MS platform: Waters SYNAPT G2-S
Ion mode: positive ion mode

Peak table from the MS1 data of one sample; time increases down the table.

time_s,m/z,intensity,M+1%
499,723.354,4.6e2,-
499,304.080,4.4e2,-
499,329.100,6.3e2,-
499,285.332,5.5e2,-
500,368.177,5.2e2,-
500,1129.302,4.2e2,-
500,466.223,6.8e2,-
500,272.090,4.8e2,-
500,242.279,4.7e2,-
501,152.068,7.2e2,-
501,180.098,6.5e2,-
501,355.236,6.1e2,-
501,188.144,5.5e2,-
501,280.093,4.9e2,-
501,457.222,4.8e2,-
501,324.145,5.5e2,-
501,434.193,4.3e2,-
501,836.222,4.3e2,-
502,409.174,5.8e2,-
502,169.131,4.5e2,-
502,710.194,4.4e2,-
502,510.247,4.2e2,-
502,983.267,6.2e2,-
502,339.220,6.0e2,-
502,348.324,5.5e2,-
502,324.140,6.4e2,-
502,180.100,5.8e2,-
502,762.203,5.2e2,-
502,457.220,4.1e2,-
503,686.188,6.6e2,-
503,346.305,5.9e2,-
503,554.288,7.2e2,-
503,390.163,6.0e2,-
503,356.109,5.2e2,-
503,152.105,4.9e2,-
503,281.046,4.5e2,-
503,1056.282,7.7e2,58
503,390.166,5.2e2,-
503,444.172,5.0e2,-
503,437.196,4.9e2,-
